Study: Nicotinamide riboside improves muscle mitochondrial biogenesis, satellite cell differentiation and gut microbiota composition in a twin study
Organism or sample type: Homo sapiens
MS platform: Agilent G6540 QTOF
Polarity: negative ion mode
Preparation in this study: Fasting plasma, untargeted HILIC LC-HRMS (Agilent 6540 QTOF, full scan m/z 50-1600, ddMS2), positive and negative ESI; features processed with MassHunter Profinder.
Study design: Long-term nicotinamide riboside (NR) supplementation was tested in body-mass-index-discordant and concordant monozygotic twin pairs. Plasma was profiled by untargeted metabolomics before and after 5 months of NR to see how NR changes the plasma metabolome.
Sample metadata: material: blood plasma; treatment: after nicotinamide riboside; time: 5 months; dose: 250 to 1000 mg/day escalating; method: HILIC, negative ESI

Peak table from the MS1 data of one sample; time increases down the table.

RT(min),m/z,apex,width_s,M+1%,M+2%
0.37,296.994,9.9e2,4,-,-
0.37,752.996,9.8e2,3,-,-
0.37,420.994,9.5e2,4,-,-
0.37,849.006,8.9e2,13,-,-
0.37,923.005,8.9e2,9,-,-
0.39,578.999,1.1e3,4,-,-
0.40,404.992,1.1e3,6,-,-
0.40,503.000,1.0e3,4,-,-
0.40,626.995,9.9e2,13,-,-
0.41,1205.240,1.3e3,2,-,-
0.44,767.003,1.2e3,54,-,-
0.44,885.013,1.1e3,4,-,-
0.44,803.010,1.1e3,26,-,-
0.44,861.005,1.1e3,55,-,-
0.44,247.000,8.9e2,6,-,-
0.44,916.999,8.3e2,6,-,-
0.45,901.007,1.3e3,12,-,-
0.45,611.006,1.2e3,6,-,-
0.45,909.011,1.1e3,17,-,-
0.45,827.008,1.1e3,42,-,-
0.45,771.007,1.1e3,24,-,-
0.45,873.007,1.1e3,28,-,-
0.45,983.010,9.9e2,13,-,-
0.46,719.009,1.3e3,11,-,-
0.46,721.002,1.3e3,15,-,-
0.46,707.003,1.2e3,51,-,-
0.46,289.004,1.2e3,4,-,-
0.46,697.004,1.2e3,27,-,-
0.46,733.006,1.2e3,23,-,-
0.46,236.994,1.2e3,6,-,-
0.46,843.004,1.2e3,34,-,-
0.46,791.006,1.2e3,27,-,-
0.46,875.008,1.1e3,13,-,-
0.46,789.004,1.1e3,17,-,-
0.46,944.991,1.1e3,6,-,-
0.46,857.006,1.1e3,36,-,-
0.46,961.009,1.0e3,12,-,-
0.46,835.005,9.9e2,46,-,-
0.46,925.006,9.8e2,36,-,-
0.46,839.009,9.8e2,21,-,-
0.46,310.997,9.4e2,5,-,-
0.47,364.999,1.3e3,4,-,-
0.47,192.991,1.3e3,9,-,-
0.47,755.005,1.3e3,23,-,-
0.47,312.996,1.3e3,4,-,-
0.47,609.005,1.3e3,5,-,-
0.47,891.009,1.3e3,23,-,-
0.47,665.007,1.3e3,5,-,-
0.47,845.004,1.2e3,18,-,-
0.47,751.008,1.2e3,28,-,-
0.47,328.997,1.2e3,13,-,-
0.47,831.003,1.2e3,9,-,-
0.47,781.003,1.1e3,23,-,-
0.47,739.006,1.1e3,13,-,-
0.47,887.010,1.1e3,16,-,-
0.47,867.007,1.1e3,10,-,-
0.47,927.009,1.1e3,24,-,-
0.47,933.016,1.1e3,32,-,-
0.47,282.999,1.1e3,7,-,-
0.47,224.997,1.1e3,10,-,-
0.47,898.999,1.0e3,9,-,-
0.47,825.007,9.7e2,23,-,-
0.47,921.018,9.6e2,9,-,-
0.47,941.013,9.2e2,6,-,-
0.47,947.013,8.5e2,38,-,-
0.48,689.004,1.3e3,46,-,-
0.48,620.998,1.3e3,26,-,-
0.48,769.003,1.3e3,35,-,-
0.48,683.003,1.3e3,30,-,-
0.48,652.999,1.3e3,23,-,-
0.48,741.009,1.2e3,6,-,-
0.48,793.007,1.2e3,29,-,-
0.48,691.002,1.2e3,29,-,-
0.48,711.002,1.2e3,31,-,-
0.48,330.992,1.2e3,8,-,-
0.48,765.006,1.1e3,4,-,-
0.48,935.011,1.1e3,12,-,-
0.48,811.002,1.1e3,3,-,-
0.48,963.010,1.1e3,9,-,-
0.48,859.009,1.0e3,28,-,-
0.48,897.008,1.0e3,19,-,-
0.48,894.992,1.0e3,6,-,-
0.48,943.010,9.7e2,9,-,-
0.48,869.009,9.7e2,30,-,-
0.48,871.012,9.5e2,6,-,-
0.48,965.015,9.2e2,21,-,-
0.48,1033.010,9.0e2,9,-,-
0.48,913.015,9.0e2,3,-,-
0.48,923.014,8.7e2,12,-,-
0.49,777.005,1.3e3,32,-,-
0.49,360.999,1.3e3,9,-,-
0.49,829.010,1.3e3,26,-,-
0.49,524.996,1.2e3,82,-,-
0.49,907.004,1.1e3,34,-,-
0.49,881.006,1.1e3,34,-,-
0.49,813.010,1.0e3,13,-,-
0.49,911.011,9.8e2,23,-,-
0.49,939.010,9.6e2,10,-,-
0.49,1093.018,8.9e2,5,-,-
0.50,879.007,1.3e3,9,-,-
0.50,883.010,1.1e3,15,-,-
0.50,603.005,1.1e3,6,-,-
0.50,889.009,1.1e3,23,-,-
0.50,847.001,1.0e3,12,-,-
0.50,1009.014,8.3e2,6,-,-
0.51,753.004,1.0e3,35,-,-
0.51,212.979,9.3e2,7,-,-
0.51,1015.012,8.4e2,28,-,-
0.52,761.008,1.1e3,15,-,-
0.53,466.994,1.3e3,4,-,-
0.53,841.008,1.1e3,20,-,-
0.54,432.994,1.3e3,8,-,-
0.54,406.993,1.2e3,5,-,-
0.54,274.990,1.1e3,5,-,-
0.54,811.014,9.8e2,3,-,-
0.55,595.002,1.2e3,8,-,-
0.55,684.997,1.1e3,7,-,-
0.55,806.999,1.0e3,5,-,-
0.55,266.990,9.8e2,15,-,-
0.55,1037.016,9.3e2,8,-,-
0.55,985.011,8.6e2,36,-,-
0.55,1079.013,8.5e2,10,-,-
0.56,392.992,1.3e3,9,-,-
0.56,284.994,1.3e3,7,-,-
0.56,528.999,1.3e3,22,-,-
0.56,649.004,1.3e3,15,-,-
0.56,741.000,1.2e3,10,-,-
0.56,847.010,9.6e2,27,-,-
0.57,722.998,1.1e3,4,-,-
0.57,695.007,1.1e3,10,-,-
0.58,516.993,1.3e3,6,-,-
0.58,378.992,1.1e3,5,-,-
0.61,656.998,1.0e3,4,-,-
0.61,833.002,9.6e2,4,-,-
0.62,474.993,1.2e3,2,-,-
0.62,705.008,9.7e2,6,-,-
0.63,526.993,1.2e3,3,-,-
0.64,562.999,1.3e3,18,-,-
0.64,362.987,1.2e3,10,-,-
0.64,446.995,1.2e3,38,-,-
0.64,703.011,9.0e2,9,-,-
0.65,576.997,1.3e3,10,-,-
0.65,412.996,1.3e3,23,-,-
0.65,284.998,1.1e3,2,-,-
0.65,257.000,9.8e2,6,-,-
0.65,725.001,9.6e2,10,-,-
0.65,224.996,8.8e2,12,-,-
0.66,342.994,1.3e3,4,-,-
0.66,664.997,1.3e3,3,-,-
0.66,280.987,1.3e3,10,-,-
0.66,637.007,1.3e3,14,-,-
0.66,373.002,1.2e3,7,-,-
0.66,795.005,1.2e3,16,-,-
0.66,611.007,1.1e3,4,-,-
0.66,589.006,9.8e2,6,-,-
0.66,877.012,8.7e2,20,-,-
0.67,346.991,1.3e3,4,-,-
0.67,302.993,1.3e3,7,-,-
0.67,364.991,1.2e3,6,-,-
0.67,775.009,1.1e3,10,-,-
0.67,783.006,1.0e3,15,-,-
0.67,711.006,1.0e3,14,-,-
0.67,779.000,9.0e2,4,-,-
0.68,206.991,9.4e2,4,-,-
0.68,758.998,9.4e2,10,-,-
0.68,799.017,8.8e2,6,-,-
0.68,961.009,8.8e2,23,-,-
0.69,348.995,1.3e3,16,-,-
0.69,460.996,1.3e3,14,-,-
0.69,558.996,1.3e3,6,-,-
0.69,322.995,1.3e3,7,-,-
0.69,242.988,1.3e3,20,-,-
0.69,360.996,1.2e3,14,-,-
0.69,330.997,1.2e3,12,-,-
0.69,639.003,1.1e3,9,-,-
0.69,787.007,9.6e2,9,-,-
0.69,252.990,9.0e2,14,-,-
0.69,844.992,8.9e2,5,-,-
0.70,638.996,1.3e3,6,-,-
0.70,462.999,1.3e3,23,-,-
0.70,330.992,1.1e3,6,-,-
0.70,813.006,1.1e3,28,-,-
0.70,238.995,1.0e3,12,-,-
0.71,609.000,1.3e3,39,-,-
0.71,382.995,1.2e3,24,-,-
0.71,684.995,1.0e3,11,-,-
0.71,792.530,9.5e2,8,-,-
0.72,464.995,1.3e3,13,-,-
0.72,606.994,1.3e3,6,-,-
0.73,715.011,1.3e3,4,-,-
0.73,611.000,1.1e3,6,-,-
0.73,821.014,9.9e2,5,-,-
0.73,270.999,8.5e2,16,-,-
0.73,933.008,8.5e2,10,-,-
0.74,402.998,1.3e3,8,-,-
0.74,870.544,1.1e3,12,-,-
0.74,278.993,9.6e2,4,-,-
0.74,779.010,9.3e2,4,-,-
0.75,769.016,1.0e3,5,-,-
0.75,260.998,9.0e2,8,-,-
